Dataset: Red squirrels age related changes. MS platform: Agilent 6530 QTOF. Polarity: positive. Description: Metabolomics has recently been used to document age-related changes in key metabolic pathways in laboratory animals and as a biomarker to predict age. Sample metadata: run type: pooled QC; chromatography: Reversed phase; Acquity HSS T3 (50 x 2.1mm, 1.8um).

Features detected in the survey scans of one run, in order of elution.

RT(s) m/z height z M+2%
1353 278.246 2.7e3 - -
1353 302.649 9.3e3 - -
1353 636.424 7.1e3 - -
1353 440.310 6.2e3 - -
1353 260.658 5.5e3 - -
1353 303.649 4.1e3 - -
1353 637.419 3.1e3 - -
1353 586.330 3.0e3 - -
1353 658.407 2.9e3 - -
1354 567.343 9.5e3 2 -
1354 415.284 7.8e3 - -
1354 690.432 7.4e3 1 19
1354 413.768 5.6e3 - -
1354 576.336 4.1e3 - -
1354 628.317 3.9e3 - -
1354 301.649 3.6e3 - -
1354 699.441 3.4e3 - -
1354 643.297 2.4e3 - -
1354 351.254 1.5e4 - -
1354 558.353 1.4e4 1 16
1354 432.775 1.2e4 - -
1354 688.418 1.2e4 1 -
1354 666.435 8.3e3 1 -
1354 333.241 6.9e3 - -
1354 433.283 6.8e3 - -
1354 473.329 5.8e3 1 -
1354 349.271 5.2e3 - -
1354 393.297 4.4e3 1 -
1354 253.215 4.2e3 - -
1354 283.263 3.9e3 1 -
1354 461.323 3.4e3 - -
1354 864.540 3.2e3 1 -
1354 462.307 3.1e3 - -
1354 870.554 2.9e3 - -
1354 492.336 2.4e3 - -
1354 419.767 2.4e3 - -
1355 475.337 1.2e4 - -
1355 333.151 1.0e4 1 -
1355 159.093 9.7e3 2 -
1355 305.244 9.1e3 1 -
1355 311.257 7.0e3 - -
1355 243.210 6.7e3 1 -
1355 328.149 6.1e3 - -
1355 332.150 5.5e3 - -
1355 374.155 4.1e3 - -
1355 339.149 3.9e3 - -
1355 531.377 3.3e3 - -
1355 353.267 2.8e3 - -
1355 449.330 2.8e3 - -
1355 183.137 2.5e3 - -
1355 167.105 2.5e3 - -
1355 601.513 2.4e3 - -
1355 566.321 2.4e3 - -
1355 555.344 7.2e3 2 -
1355 564.331 3.0e3 - -
1356 846.556 5.8e3 1 -
1356 858.515 5.5e3 1 57
1356 693.447 5.4e3 2 -
1356 841.541 3.1e3 - -
1356 451.324 2.9e3 - -
1356 817.020 2.6e3 2 -
1356 605.315 2.6e3 - -
1356 464.316 1.0e4 - -
1356 563.343 2.7e3 - -
1356 955.628 2.7e3 - -
1356 184.073 2.7e3 - -
1357 814.012 6.1e3 - -
1357 240.100 4.7e3 - -
1357 281.808 2.4e3 - -
1357 504.310 1.2e4 - -
1357 494.358 5.4e3 - -
1357 998.700 5.1e3 - -
1357 408.777 3.9e3 2 -
1357 260.640 3.2e3 - -
1357 626.300 3.0e3 - -
1357 784.504 2.7e3 - -
1357 616.282 2.4e3 1 68
1357 609.330 2.4e3 - -
1358 443.333 8.6e3 1 -
1358 297.279 5.4e3 - -
1358 614.341 4.9e3 - -
1358 516.341 3.1e3 - -
1358 415.320 1.1e4 1 -
1358 335.255 1.1e4 - -
1358 352.180 8.2e3 - -
1358 535.348 7.7e3 2 -
1358 487.357 6.9e3 - -
1358 672.421 6.7e3 1 -
1358 282.660 5.7e3 2 -
1358 604.313 5.7e3 - -
1358 101.965 4.3e3 - -
1358 452.318 3.7e3 - -
1358 283.656 3.5e3 - -
1358 338.274 2.8e3 - -
1358 127.958 2.8e3 - -
1358 174.958 2.7e3 - -
1358 533.355 2.7e3 - -
1359 273.665 1.4e4 - -
1359 437.308 7.4e3 - -
1359 365.267 7.1e3 - -
1359 575.409 6.1e3 - -
1359 293.180 5.5e3 1 -
1359 619.431 4.8e3 - -
1359 142.990 4.5e3 - -
1359 663.458 4.0e3 - -
1359 313.275 3.4e3 - -
1359 707.484 3.4e3 - -
1359 476.340 3.3e3 - -
1359 116.986 3.1e3 - -
1359 453.338 3.0e3 - -
1359 363.286 2.9e3 - -
1359 610.574 2.9e3 1 -
1359 145.954 1.3e4 - -
1359 99.969 1.1e4 - -
1359 168.982 1.0e4 1 -
1359 186.981 9.9e3 - -
1359 466.330 9.7e3 1 -
1359 140.995 8.9e3 - -
1359 441.206 7.6e3 - -
1359 141.960 6.7e3 - -
1359 321.241 6.3e3 - -
1359 439.315 5.7e3 - -
1359 309.244 5.4e3 - -
1359 443.205 3.9e3 1 -
1359 287.236 3.5e3 - -
1359 455.314 3.3e3 - -
1359 540.498 3.2e3 - -
1359 340.179 3.2e3 - -
1359 173.962 2.9e3 - -
1359 403.284 2.7e3 - -
1359 638.403 2.6e3 - -
1359 167.012 2.6e3 - -
1359 699.413 2.5e3 - -
1359 664.452 2.4e3 - -
1360 419.315 9.7e3 - -
1360 964.661 9.0e3 - -
1360 636.592 6.0e3 - -
1360 436.341 5.9e3 - -
1360 379.282 5.9e3 - -
1360 574.388 5.6e3 - -
1360 572.364 4.0e3 - -
1360 596.371 3.8e3 - -
1360 432.775 8.4e3 - -
1360 550.383 7.7e3 - -
1360 554.332 7.1e3 2 -
1360 809.032 6.7e3 - -
1360 544.845 3.6e3 - -
1360 310.165 2.4e3 - -
1360 628.295 2.4e3 - -
1361 814.011 1.4e4 2 -
1361 813.011 4.8e3 2 -
1361 506.359 4.6e3 - -
1363 291.648 7.4e3 - -
1363 312.162 5.3e3 - -
1363 548.828 4.4e3 - -
1363 810.514 3.6e3 2 -
1363 531.809 2.7e3 - -
1363 812.514 2.5e3 - -
1364 808.032 1.3e4 2 -
1364 311.163 1.3e4 2 -
1364 329.248 1.1e4 - -
1364 145.954 6.5e3 - -
1364 289.649 6.3e3 - -
1364 99.969 6.1e3 - -
1364 784.000 5.0e3 2 -
1364 550.828 4.1e3 - -
1364 282.667 3.6e3 - -
1364 622.408 3.4e3 - -
1364 807.026 2.9e3 - -
1364 141.960 2.6e3 - -
1364 310.161 2.4e3 - -
1364 433.783 1.4e4 2 -
1364 619.294 1.0e4 1 20
1364 361.169 9.9e3 - -
1364 445.783 5.0e3 2 -
1364 544.850 3.3e3 - -
1365 459.809 1.0e4 2 -
1365 343.195 6.9e3 - -
1365 441.298 6.8e3 - -
1365 287.236 3.5e3 - -
1365 638.610 3.1e3 - -
1365 873.563 2.5e3 - -
1365 535.358 2.5e3 - -
1365 339.288 1.2e4 - -
1365 614.344 1.2e4 - -
1365 335.254 9.6e3 - -
1365 374.326 9.4e3 1 -
1365 848.572 7.5e3 1 -
1365 675.480 6.2e3 - -
1365 693.458 6.2e3 - -
1365 104.107 6.0e3 - -
1365 860.529 4.6e3 1 63
1365 694.459 4.5e3 - -
1365 664.623 4.3e3 1 -
1365 853.524 4.1e3 - -
1365 598.303 4.1e3 - -
1365 712.423 3.6e3 - -
1365 695.455 3.3e3 - -
1365 884.534 2.7e3 1 -
1365 818.028 2.7e3 - -
